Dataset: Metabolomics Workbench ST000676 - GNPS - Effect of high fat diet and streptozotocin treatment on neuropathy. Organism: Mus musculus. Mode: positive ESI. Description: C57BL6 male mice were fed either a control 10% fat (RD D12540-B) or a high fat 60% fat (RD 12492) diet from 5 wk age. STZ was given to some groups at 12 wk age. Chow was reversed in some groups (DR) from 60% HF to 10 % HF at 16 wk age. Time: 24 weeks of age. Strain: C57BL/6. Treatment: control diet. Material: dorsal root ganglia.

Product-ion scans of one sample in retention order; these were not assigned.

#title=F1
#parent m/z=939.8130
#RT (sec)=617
939.8072 | 100; 854.7241 | 30; 549.6171 | 5
880.6541 | 4; 548.6155 | 3; 879.6649 | 3
59.0640 | 3; 904.8541 | 2; 827.7269 | 2
792.7396 | 1; 904.8901 | 1; 904.8267 | 1
879.7152 | 1; 133.9816 | 1; 853.7379 | 1
827.6880 | 1; 617.5522 | 1; 853.7178 | 1
578.5280 | 1; 895.7079 | 1; 895.7424 | 1
857.7626 | 1
//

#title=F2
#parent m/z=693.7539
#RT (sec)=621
578.5301 | 100; 693.7507 | 99; 537.6188 | 49
414.2776 | 28; 536.6091 | 17; 88.1135 | 14
415.2838 | 13; 676.4960 | 11; 676.6575 | 8
675.7179 | 8; 579.5433 | 7; 413.2709 | 6
302.1396 | 6; 415.2686 | 4; 676.6843 | 4
414.3002 | 4; 579.5319 | 3; 578.4858 | 3
88.1239 | 3; 338.3725 | 2; 335.3571 | 2
301.1382 | 2
//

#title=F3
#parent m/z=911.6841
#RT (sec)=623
608.8602 | 100; 607.8529 | 96; 911.6877 | 87
609.8694 | 75; 853.7263 | 63; 610.8727 | 52
606.8496 | 50; 611.8767 | 41; 612.8866 | 26
613.8923 | 11; 536.6123 | 7; 605.8465 | 3
566.5198 | 3
//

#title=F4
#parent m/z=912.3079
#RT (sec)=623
912.3172 | 100; 608.8611 | 28; 609.8676 | 24
607.8550 | 24; 610.8740 | 18; 611.8792 | 14
612.8857 | 9; 613.8923 | 3; 606.8476 | 2
//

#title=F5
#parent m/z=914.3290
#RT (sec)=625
914.3264 | 100; 610.8726 | 64; 609.8663 | 59
611.8782 | 55; 612.8848 | 36; 613.8918 | 17
608.8611 | 9; 614.8951 | 3; 911.4043 | 2
//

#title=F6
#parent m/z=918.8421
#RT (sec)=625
613.8898 | 100; 614.8942 | 40; 612.8851 | 13
615.8978 | 4
//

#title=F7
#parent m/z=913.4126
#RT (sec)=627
609.8667 | 100; 608.8600 | 87; 610.8726 | 82
611.8784 | 59; 612.8848 | 40; 613.8906 | 16
607.8521 | 9; 910.4061 | 3; 614.8933 | 2
//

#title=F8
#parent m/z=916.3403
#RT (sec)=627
916.3376 | 100; 611.8774 | 70; 612.8838 | 68
613.8896 | 38; 610.8724 | 12; 614.8936 | 5
913.4064 | 2
//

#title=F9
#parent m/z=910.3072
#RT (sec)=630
910.3018 | 100; 606.8491 | 19; 607.8525 | 17
608.8602 | 14; 605.8426 | 13; 609.8694 | 11
610.8737 | 8; 611.8786 | 7; 612.8849 | 3
604.8521 | 1; 825.6738 | 1; 593.2494 | 1
817.5256 | 1; 580.5511 | 1; 613.8996 | 1
850.4898 | 1; 831.5671 | 1; 845.5760 | 1
207.9987 | 1; 831.5284 | 1; 653.5323 | 1
//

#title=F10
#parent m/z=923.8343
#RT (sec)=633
855.7417 | 100; 881.7451 | 28; 88.1131 | 23
881.7769 | 17; 857.7433 | 17; 613.9014 | 14
578.5238 | 10; 89.1145 | 10
//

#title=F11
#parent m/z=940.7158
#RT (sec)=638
882.7632 | 100; 855.7449 | 53; 550.6273 | 48
907.7667 | 20; 923.8020 | 6; 617.5516 | 4
591.5607 | 3; 591.5394 | 3; 922.8890 | 3
//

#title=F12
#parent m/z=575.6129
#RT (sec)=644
564.6438 | 100; 149.0232 | 34; 280.1608 | 26
557.6057 | 25; 206.0902 | 21; 279.1577 | 18
565.6411 | 16; 566.2051 | 14; 205.0811 | 13
566.0145 | 10; 562.8406 | 10; 564.6729 | 8
150.0210 | 7; 150.0286 | 7; 205.1034 | 5
81.0738 | 4; 97.1054 | 3; 167.1770 | 3
340.4104 | 3; 83.0839 | 3; 566.5580 | 3
139.1496 | 3; 312.3576 | 3; 105.0323 | 3
205.0910 | 2; 71.0880 | 2; 573.6830 | 2
//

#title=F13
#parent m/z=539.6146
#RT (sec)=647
301.3295 | 100; 300.3264 | 79; 339.3785 | 3
283.3215 | 2; 282.3159 | 2
//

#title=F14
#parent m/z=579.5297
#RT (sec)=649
301.1416 | 100; 579.5338 | 32
//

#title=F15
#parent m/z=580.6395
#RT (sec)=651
580.6453 | 100; 302.1446 | 21; 301.1409 | 19
300.3278 | 6; 284.3316 | 6; 282.3148 | 4
253.2512 | 2; 254.2576 | 2; 71.0871 | 1
216.2319 | 1; 57.0718 | 1
//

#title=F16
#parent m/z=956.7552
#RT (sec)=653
871.7721 | 100; 956.7488 | 95; 657.5822 | 8
659.5977 | 6; 601.5170 | 5; 629.5452 | 5
939.8321 | 4; 912.7654 | 4; 566.6503 | 4
565.6484 | 4; 655.5635 | 3; 874.7699 | 3
605.5554 | 3; 683.5919 | 2
//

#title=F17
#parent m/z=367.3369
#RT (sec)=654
88.1130 | 100; 89.1161 | 33; 367.3368 | 28
322.3090 | 3; 161.1333 | 2
//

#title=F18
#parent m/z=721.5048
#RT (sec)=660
721.5002 | 100; 370.3544 | 16; 369.3520 | 15
606.5533 | 11; 580.5339 | 4; 59.0627 | 2
451.2160 | 2; 704.7288 | 2; 397.2814 | 1
703.7750 | 1; 704.5502 | 1; 686.7253 | 1
135.1176 | 1
//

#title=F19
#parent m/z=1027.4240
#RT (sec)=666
634.9333 | 100; 1027.4280 | 92; 760.0195 | 17
633.9295 | 12; 635.9465 | 11; 761.0331 | 3
509.8591 | 2
//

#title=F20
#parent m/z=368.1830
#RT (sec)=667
88.1131 | 100; 89.1169 | 46; 323.3162 | 7
90.1197 | 7; 149.0179 | 5; 199.9686 | 4
102.0908 | 4; 102.1343 | 2; 281.1631 | 2
//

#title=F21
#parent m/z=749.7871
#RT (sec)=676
732.7684 | 100; 714.7385 | 85; 634.5779 | 47
634.6106 | 39; 732.7349 | 38; 731.4746 | 35
706.5121 | 34; 370.3532 | 31; 731.7669 | 26
608.5106 | 25; 369.3465 | 23; 352.3486 | 19
629.5555 | 18; 608.5490 | 18; 184.0662 | 17
564.5290 | 17; 732.5810 | 15; 714.4653 | 15
713.4094 | 15; 651.5129 | 15; 651.5562 | 15
648.5790 | 14; 634.5595 | 14; 524.8354 | 13
592.6759 | 13; 732.6680 | 12; 731.7991 | 12
396.3905 | 11
//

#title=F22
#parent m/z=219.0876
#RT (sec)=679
98.9757 | 100; 159.0322 | 33; 219.0867 | 24
158.9954 | 13; 203.1422 | 10; 119.0868 | 7
54.9900 | 7; 200.9231 | 3; 177.9686 | 3
121.1001 | 3; 158.0099 | 2
//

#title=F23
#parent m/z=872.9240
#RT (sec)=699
814.8760 | 100; 872.9336 | 93; 687.6299 | 74
184.0725 | 50; 575.5008 | 5; 869.9345 | 5
601.5144 | 4
//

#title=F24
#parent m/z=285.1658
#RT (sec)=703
285.1667 | 100; 226.9960 | 48; 155.0300 | 15
229.1034 | 12; 181.0116 | 10; 165.0062 | 6
88.1133 | 3; 201.1229 | 3; 124.9609 | 3
225.0679 | 3; 203.0459 | 3; 142.0854 | 3
268.1382 | 3; 267.2251 | 2; 200.9693 | 2
173.0413 | 2; 184.0980 | 2; 268.1909 | 2
225.0052 | 2; 141.0647 | 2; 163.9686 | 1
267.2447 | 1; 250.1828 | 1; 243.1261 | 1
89.1201 | 1; 268.2396 | 1; 266.9875 | 1
//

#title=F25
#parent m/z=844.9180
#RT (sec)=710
844.9142 | 100; 798.8781 | 15; 659.5979 | 4
184.0729 | 2; 826.8878 | 1; 842.2108 | 1
827.8832 | 1
//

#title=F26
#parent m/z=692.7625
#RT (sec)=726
692.7617 | 100; 328.3570 | 88; 414.2677 | 72
413.2660 | 44; 577.5182 | 34; 301.1407 | 23
302.1444 | 14; 356.3877 | 8; 370.4046 | 5
538.5957 | 4; 300.3253 | 3; 454.4989 | 2
//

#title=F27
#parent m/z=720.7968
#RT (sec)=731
720.7939 | 100; 605.5507 | 15; 272.2944 | 12
300.3259 | 4; 579.5334 | 4; 356.3893 | 2
338.3771 | 2; 340.3958 | 1; 703.5123 | 1
//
